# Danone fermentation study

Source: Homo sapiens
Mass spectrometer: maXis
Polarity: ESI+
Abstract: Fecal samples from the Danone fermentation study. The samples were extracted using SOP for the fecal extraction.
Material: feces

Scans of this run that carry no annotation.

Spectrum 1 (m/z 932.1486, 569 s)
Low (<5%) at m/z 87.0430 99.0810 101.0707 101.0959 115.0725 117.0904 118.0934 175.1316 215.1471 233.1687 273.1881 291.2217 302.2080 360.7559 389.2528 447.3030 505.3258 505.3530 506.3430 563.3786 621.4072 622.4204 679.4762 719.5040 737.4950 738.5018 795.5314 853.5822 921.1609 928.1752 928.6603.
Mid (5-30%) at m/z 929.1685 929.6702 930.1777 930.6387.
High (>30%) at m/z 932.1473.

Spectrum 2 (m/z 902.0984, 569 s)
Low (<5%) at m/z 99.0815 101.0957 115.0735 157.1269 175.1358 200.1221 229.1419 233.1800 258.1672 287.1805 301.2063 341.1965 429.2747 541.0376 589.4487 621.4207 679.4679 736.4764 737.4766 795.5353 816.0621 823.5775 849.5688 897.9644 898.9680 899.9242 900.0341.
Mid (5-30%) at m/z 87.0437 203.1308 878.5930 879.0995 879.6001 899.1201 899.6194 900.1292.
High (>30%) at m/z 902.1015.

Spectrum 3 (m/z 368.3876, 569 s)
Low (<5%) at m/z 89.0754 127.1109 130.1545 149.0891 163.1522 172.1675 181.1597 193.1185 243.0999 244.0959 247.0954 257.9709 281.2493 293.2859 324.8038 353.1993 365.2798.
High (>30%) at m/z 366.1405 368.3888.

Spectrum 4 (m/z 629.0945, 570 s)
Low (<5%) at m/z 81.0295 157.1036 175.1325 186.1218 215.1455 244.1657 247.8302 267.1738 273.1820 305.8696 317.1714 325.2042 389.2519 447.2899 448.2956 505.3371 545.3615 622.4327 625.4955 626.4963 627.4586.
Mid (5-30%) at m/z 117.0897 621.4165 627.1053.
High (>30%) at m/z 629.0958.

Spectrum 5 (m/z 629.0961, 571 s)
Low (<5%) at m/z 99.0826 117.0898 157.1028 175.1326 186.1265 233.1725 244.1716 247.8321 267.1769 273.1845 302.2088 302.7140 305.8687 306.2101 313.1898 317.1697 325.2186 389.2495 409.7732 438.2834 447.2910 505.3390 563.3730 603.4081 621.4205 622.4228 625.4976 626.4999 627.4460.
Mid (5-30%) at m/z 81.0314.
High (>30%) at m/z 629.0959.

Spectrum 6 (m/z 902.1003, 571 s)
Low (<5%) at m/z 81.0296 99.0776 117.0900 139.0744 185.1143 203.1270 229.1436 233.1726 261.1784 287.1679 316.2072 417.2465 476.2745 505.3403 649.4192 679.4579 707.4506 708.4767 736.5698 737.4917 842.2460 850.5721 879.5911 880.5959 898.6580 898.7125 899.2645 899.5617 899.9664.
Mid (5-30%) at m/z 87.0436 878.6006 879.0941 899.1236 899.6236 900.1256.
High (>30%) at m/z 902.0988.

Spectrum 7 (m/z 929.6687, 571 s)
Mid (5-30%) at m/z 99.0801 157.1204 175.1333 233.1743 302.2025 389.2527 447.2917 505.3335 563.3787 564.3749 621.4185 622.4153 677.4458 679.4603 680.4629 735.4688 737.5104 738.5091 795.5475 836.5947 853.5848 911.6198 912.6379 922.1750 926.6971 927.2106 927.6420 927.6910.
High (>30%) at m/z 117.0919 929.6663.

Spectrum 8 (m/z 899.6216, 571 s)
Low (<5%) at m/z 139.0624 545.3505 784.2214 815.0126 850.0912 896.5966.
Mid (5-30%) at m/z 88.0504 101.0933 117.0907 175.1305 203.1304 233.1715 371.2378 412.3016 417.2429 563.3812 649.4100 765.5179 814.5596 841.9285 842.2383 849.5892 878.6021 879.0864 879.6071 895.6589 895.7178 896.6530 897.1492 897.6522.
High (>30%) at m/z 87.0447 899.6232.

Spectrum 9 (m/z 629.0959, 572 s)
Low (<5%) at m/z 81.0315 99.0809 117.0889 157.1220 175.1319 186.1225 190.9058 206.1386 215.1481 233.1757 267.1752 306.2039 331.2231 364.2450 380.7532 389.2424 409.2647 438.2912 447.2970 467.3089 496.3344 505.3460 545.3646 563.3774 621.4196 622.4243 625.4987 626.5062 627.1100 627.4580.
Mid (5-30%) at m/z 247.8305.
High (>30%) at m/z 629.0961.

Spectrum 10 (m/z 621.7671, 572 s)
Mid (5-30%) at m/z 115.0735 302.2073 306.2110 307.1900 325.2250 371.2408 380.2475 497.3311.
High (>30%) at m/z 81.0314 99.0810 117.0905 157.1202 175.1327 186.1209 215.1466 228.8204 244.1657 247.8306 248.1681 267.1784 273.1856 331.2069 351.2275 389.2479 409.2715 429.2815 438.2925 438.7878 447.2910 467.3110 505.3376 563.3804 603.4073 618.7508 619.3691 619.4457.

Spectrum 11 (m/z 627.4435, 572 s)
Mid (5-30%) at m/z 99.0787 186.1280 331.2100 371.2328 438.2870 467.8103 496.3372 603.4053 622.4111.
High (>30%) at m/z 81.0304 117.0913 157.1026 157.1244 175.1320 215.1453 233.1766 244.1677 247.8323 267.1811 273.1877 305.8713 317.1708 344.9026 380.2462 389.2490 409.2637 409.7717 447.2935 505.3405 563.3798 621.4247 625.4953 627.4523.

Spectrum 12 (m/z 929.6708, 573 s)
Low (<5%) at m/z 81.0325 99.0797 157.1200 186.1291 233.1723 244.1675 313.2002 448.2878 506.3427 564.3793 927.6519.
Mid (5-30%) at m/z 87.0429 117.0908 175.1336 331.2095 389.2515 447.2953 505.3339 563.3788 621.4171 622.4235 679.4578 680.4641 737.5061 738.5071 795.5385 796.5530 853.5820 854.5865 911.6340 921.1562 926.6889 927.1902 927.7001 928.1606.
High (>30%) at m/z 929.6688.

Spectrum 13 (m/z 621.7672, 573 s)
Mid (5-30%) at m/z 81.0311 99.0797 115.0738 248.1651 273.1839 305.8757 344.8974 525.3522 564.3754 619.0715.
High (>30%) at m/z 117.0892 175.1324 186.1242 215.1486 227.1989 233.1758 244.1657 247.8285 267.1762 302.2127 331.2268 342.2177 351.2218 380.2465 389.2537 409.2697 438.2889 447.2930 467.3119 496.3247 505.3330 563.3742 618.7474 619.3679 619.4311 619.4810.

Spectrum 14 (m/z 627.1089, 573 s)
Mid (5-30%) at m/z 87.0441 99.0786 157.1221 244.1683 273.1872 286.8581 313.1991 325.2169 331.2240 438.2864 447.2915 505.3381 563.3707 564.3850 603.4119 622.4247 625.4308 627.1057.
High (>30%) at m/z 117.0907 175.1334 186.1227 215.1468 233.1740 247.8270 267.1779 317.1716 380.2529 389.2487 621.4201 625.4991.

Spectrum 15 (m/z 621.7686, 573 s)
Mid (5-30%) at m/z 101.0952 157.1207 227.1983 228.8204 244.1626 267.1767 273.1851 305.8708 306.2121 331.2339 438.7955 448.2983 467.3108 467.8118 496.3245 496.8350 506.3362 582.3856 619.0811.
High (>30%) at m/z 81.0311 99.0812 117.0907 175.1337 186.1216 215.1474 233.1752 247.8365 313.1957 389.2511 409.2687 438.2902 447.2914 505.3374 563.3759 618.7499 619.3727.

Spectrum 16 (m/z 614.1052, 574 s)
Mid (5-30%) at m/z 79.0643 101.0964 115.0728 157.1215 195.1476 195.8016 196.1405 204.1513 206.1376 224.1673 244.1653 253.8478 273.1986 282.2109 291.2135 311.8825 329.2174 331.2161 371.2390 389.2447 505.3348 611.8922.
High (>30%) at m/z 81.0305 87.0452 99.0797 108.0860 117.0900 137.1084 166.1286 175.1344 186.1228 215.1484 233.1751 447.2909 563.3743 611.3832.

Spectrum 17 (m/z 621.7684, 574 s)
Mid (5-30%) at m/z 115.0739 157.1200 215.1463 227.1983 306.2061 331.2055 342.2201 380.7485 496.3376 545.3683 563.3765 618.7477.
High (>30%) at m/z 81.0315 99.0784 117.0907 175.1333 186.1250 233.1760 244.1682 247.8295 248.1629 267.1778 273.1886 302.2069 351.2276 371.2454 380.2461 389.2503 409.2733 438.2879 438.7873 447.2906 467.3135 505.3368 619.3672 619.4225.

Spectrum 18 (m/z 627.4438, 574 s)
Mid (5-30%) at m/z 81.0305 99.0803 117.0908 157.1028 157.1248 175.1329 186.1256 215.1453 233.1754 244.1647 247.8306 248.1646 267.1778 273.1871 286.8558 305.8795 306.2109 325.2210 389.2516 409.2694 438.2866 447.2943 496.3480 505.3309 563.3760 621.4194 622.4282 625.3766 627.4526.
High (>30%) at m/z 317.1729 625.5017.

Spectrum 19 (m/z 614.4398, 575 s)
Mid (5-30%) at m/z 79.0667 81.0298 81.0677 157.1008 186.1242 195.8038 196.1418 197.1144 206.1400 214.1327 244.1640 253.8484 255.1563 273.1895 309.2235 389.2408 563.3795 564.3702 603.4162 611.4622 612.8889.
High (>30%) at m/z 99.0787 101.0951 108.0868 115.0750 117.0907 137.1051 157.1223 166.1268 175.1343 195.1518 215.1436 233.1757 505.3343 611.3917 611.8894.

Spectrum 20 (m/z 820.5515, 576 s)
Low (<5%) at m/z 117.0899 171.1788 175.1303 177.1204 249.1988 273.2058 293.2029 331.2403 337.1086 337.2443 353.2275 407.2966 529.3743 552.3439 655.4252 657.3641 709.1495 764.1851 817.0967 817.5399 817.5764.
Mid (5-30%) at m/z 87.0427 99.0782 157.1201 233.1741 429.2690 765.1840 769.0204 797.5412 798.0524 798.5555 816.5538 817.6176 818.0736 818.5842.
High (>30%) at m/z 820.5538.

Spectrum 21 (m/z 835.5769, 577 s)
Mid (5-30%) at m/z 81.0322 87.0439 99.0794 100.0827 115.0737 117.0928 157.1187 175.1309 215.1459 233.1752 264.1778 302.2048 304.2250 331.2215 337.1118 341.2260 342.2144 343.9682 363.9136 371.2327 380.2592 402.9525 409.2634 411.2036 438.2981 622.4393 641.4072 699.4875 737.4939 756.5237 783.1983 783.5230 783.8502 833.0944 833.6213.
High (>30%) at m/z 835.5750.

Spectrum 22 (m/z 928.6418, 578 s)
Mid (5-30%) at m/z 99.0800 115.0766 117.0924 157.1214 203.1294 233.1715 292.2147 389.2462 448.2948 506.3462 564.3727 622.4265 680.4700 738.5009 795.5414 796.5588 844.0658 853.5862 854.5961 908.6270 911.6404 913.6155 921.1584.
High (>30%) at m/z 87.0441 175.1349 447.2910 505.3376 563.3758 621.4215 679.4578 737.5037 907.6205 908.1235 925.6573 926.6876 928.6436.

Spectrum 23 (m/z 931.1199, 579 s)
Low (<5%) at m/z 99.0793 117.0909 157.1217 175.1328 186.1250 203.1251 244.1650 291.2171 302.2114 447.2939 563.3737 621.4169 680.4578 737.5002 796.5335 835.5764 854.5815 907.6062 908.6165 920.6514 921.1409 926.6735 927.1863 927.6833 928.0349 928.5200 929.5471.
Mid (5-30%) at m/z 87.0440 505.3297 679.4576 795.5426 908.1239 928.1432.
High (>30%) at m/z 928.6448 929.1628 931.1240.

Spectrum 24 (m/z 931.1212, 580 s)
Low (<5%) at m/z 117.0904 175.1336 200.1211 203.1306 244.1682 273.1897 389.2534 447.2918 505.3380 563.3739 621.4178 622.4233 679.4566 737.4927 765.5012 795.5607 796.5555 853.5867 879.0849 908.6229 909.1069 920.6553 921.6614 927.1908 927.6430 928.8738 928.9752 929.5293.
Mid (5-30%) at m/z 87.0440 907.6145 908.1133 928.1433.
High (>30%) at m/z 928.6465 929.1597 931.1219.

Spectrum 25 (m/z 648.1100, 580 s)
Low (<5%) at m/z 157.1006 207.1316 233.1800 267.1816 282.2052 305.2041 305.8731 325.2178 337.0550 362.2546 364.2457 389.2572 445.2838 505.3326 545.3603 641.1408 645.4551.
Mid (5-30%) at m/z 81.0326 99.0790 117.0876 338.1106 621.4156 645.5087 646.4288.
High (>30%) at m/z 337.1041 648.1085.

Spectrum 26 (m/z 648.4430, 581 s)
Low (<5%) at m/z 99.0803 117.0895 175.1350 186.1234 233.1789 244.1625 264.2703 291.2177 325.2224 335.1898 337.0482 380.2400 438.2866 447.2886 448.2974 462.0196 467.3137 503.3234 506.3406 554.3822 603.4017 645.4752 645.5151 646.4520 646.7938 646.9349.
Mid (5-30%) at m/z 81.0305 338.1103.
High (>30%) at m/z 337.1072 648.4445.

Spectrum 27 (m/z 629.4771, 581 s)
Low (<5%) at m/z 157.1044 286.8644 380.7478 390.2466.
Mid (5-30%) at m/z 81.0314 87.0424 99.0816 117.0912 175.1334 186.1218 190.9075 233.1737 267.1764 313.1993 318.1733 319.1769 345.2035 505.3373 506.3510 525.3514 626.4456 626.5076 627.1228 627.4650 627.5155.
High (>30%) at m/z 317.1719 629.4736.

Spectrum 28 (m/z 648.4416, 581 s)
Low (<5%) at m/z 81.0316 82.0368 101.0718 175.1351 233.1745 244.1642 247.8304 267.1739 305.8773 313.2032 389.2502 389.7770 445.2719 447.2923 467.3098 496.3336 525.3601 563.3760 621.4167 645.4813 646.4435 646.7886.
Mid (5-30%) at m/z 117.0915 215.1438 338.1090 646.9325.
High (>30%) at m/z 337.1048 648.4428.

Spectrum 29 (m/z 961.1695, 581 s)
Low (<5%) at m/z 87.0436 99.0792 117.0904 175.1352 271.1521 337.1066 389.2461 447.2987 505.3400 561.3495 563.3776 612.7850 621.4236 623.4312 661.4476 679.4709 737.5070 792.5948 795.5533 853.5895 911.6212 931.1149 956.9923 957.2122 957.6655 957.7012 957.9910 958.3743 958.9935 959.1411 959.4996.
Mid (5-30%) at m/z 958.1850 958.6914 959.1970 959.6547.
High (>30%) at m/z 961.1675.

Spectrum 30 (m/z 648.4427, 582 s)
Low (<5%) at m/z 81.0320 99.0781 101.0965 115.0746 117.0898 157.1006 244.1695 247.8308 248.1611 267.1771 273.1852 285.8544 302.2078 305.8722 331.2325 389.2541 409.2651 438.2867 447.2868 505.3327 608.4158 609.4226 621.4240 640.7803 641.1138 645.4567 646.4455 646.7960 646.9384.
Mid (5-30%) at m/z 186.1230 338.1088.
High (>30%) at m/z 337.1030 648.4417.

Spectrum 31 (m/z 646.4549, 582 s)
Mid (5-30%) at m/z 87.0436 115.0736 117.0909 186.1243 215.1433 233.1737 244.1585 247.8295 248.1672 267.1794 267.8429 273.1762 291.2212 306.2065 325.2218 331.2107 389.2527 409.2582 438.2940 447.2964 505.3397 563.3809 608.4194 621.4142 646.4570.
High (>30%) at m/z 337.1054.

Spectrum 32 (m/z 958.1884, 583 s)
Mid (5-30%) at m/z 99.0813 115.0751 117.0910 157.1189 255.2437 291.2196 302.2099 313.1984 389.2608 390.2495 418.2831 447.2914 563.3779 564.3724 619.4002 621.4185 622.4249 679.4578 680.4741 737.5071 793.5193 795.5465 796.5416 853.5738 854.5897 873.0739 899.6255 911.6294 950.1649 955.6335 955.6981 956.2096.
High (>30%) at m/z 505.3300 958.1928.

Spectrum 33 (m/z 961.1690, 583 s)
Low (<5%) at m/z 87.0424 117.0903 157.1232 175.1360 186.1217 273.1933 302.2039 311.1911 331.2091 389.2698 447.2974 448.2993 505.3398 506.3410 561.3651 563.3763 619.3976 621.4167 622.4250 679.4574 737.5043 738.5236 795.5406 796.5440 853.5786 854.5942 911.6299 949.6760 957.1818 957.6577 958.2781.
Mid (5-30%) at m/z 958.1893 958.6895 959.1923 959.6597.
High (>30%) at m/z 961.1685.

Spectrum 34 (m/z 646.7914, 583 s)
Mid (5-30%) at m/z 99.0790 101.0984 175.1341 186.1236 244.1689 273.1867 302.2088 305.8711 325.2178 331.2114 389.2446 447.2893 467.3012 496.3278 505.3295 608.4196 621.4178 640.7844.
High (>30%) at m/z 117.0904 247.8283 267.1753 337.1035 409.2672 563.3754.

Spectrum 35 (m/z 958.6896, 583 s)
Mid (5-30%) at m/z 81.0304 87.0447 117.0925 157.1149 175.1333 186.1235 233.1754 371.2411 389.2540 447.2913 505.3350 561.3589 563.3770 621.4209 622.4297 679.4658 680.4537 737.4991 793.5206 795.5362 796.5630 853.5837 873.0756 911.6295 912.6268 950.1738 955.6233 955.7077 956.2109 957.1792.
High (>30%) at m/z 958.6917.

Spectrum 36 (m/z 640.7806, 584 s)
Mid (5-30%) at m/z 157.1033 186.1215 248.1611 322.2062 380.7509 467.3103 496.3239 505.3414 524.3461 563.3682 564.3875 582.9000 638.0942 638.7491.
High (>30%) at m/z 81.0307 115.0762 117.0902 175.1312 215.1495 233.1734 244.1638 247.8301 267.1796 273.1928 302.2095 305.8695 313.1975 325.2005 337.1013 380.2452 389.2507 409.2638 438.2953 438.7868 447.2992 638.4298.

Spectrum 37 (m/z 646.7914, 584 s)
Mid (5-30%) at m/z 101.0967 157.1022 233.1747 248.1643 302.2111 305.8724 325.2132 363.9202 409.2730 505.3372 554.3708 622.4196.
High (>30%) at m/z 81.0310 99.0801 117.0904 175.1326 186.1238 215.1442 244.1652 247.8304 267.1810 273.1874 337.1064 389.2519 438.2921 447.2910 563.3734 621.4222 646.7964.

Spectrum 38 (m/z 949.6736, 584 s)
Mid (5-30%) at m/z 81.0304 87.0438 99.0804 101.0957 115.0748 157.1237 186.1258 215.1457 233.1744 244.1662 273.1899 302.7129 331.2264 360.2500 389.2485 418.7999 447.2986 447.8109 505.3325 534.3772 619.4091 621.4181 737.4987 738.5044 795.5409 796.5491 853.5914.
High (>30%) at m/z 117.0899 175.1345 302.2097 563.3809 679.4600 945.6442 946.1479 946.6434 947.1493.

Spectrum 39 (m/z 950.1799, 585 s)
Mid (5-30%) at m/z 87.0418 101.0973 115.0764 176.1379 302.7145 340.2334 680.4703 854.6013 912.6420.
High (>30%) at m/z 99.0813 117.0910 157.1217 175.1328 186.1240 215.1458 233.1756 244.1655 273.1848 302.2077 331.2292 331.7328 360.2532 389.2657 447.3008 505.3309 563.3845 621.4187 679.4548 737.5038 795.5422 853.5862 911.6408 945.6468 946.1525 946.6434 947.1508.

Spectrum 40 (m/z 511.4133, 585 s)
Mid (5-30%) at m/z 99.0824 101.0680 107.0821 111.0894 127.1437 128.1066 142.9366 152.0574 172.0156 194.1856 227.1399 228.1428 228.2188 229.1451 229.9571 236.9248 254.2461 271.0695 271.2461 271.2838 272.2673 275.2474 281.2953 281.9133 282.2776 283.2891 284.2808 286.9890 316.2349 445.2527 465.3757 495.3896 508.5844 509.3549 509.5125.
High (>30%) at m/z 511.4116.
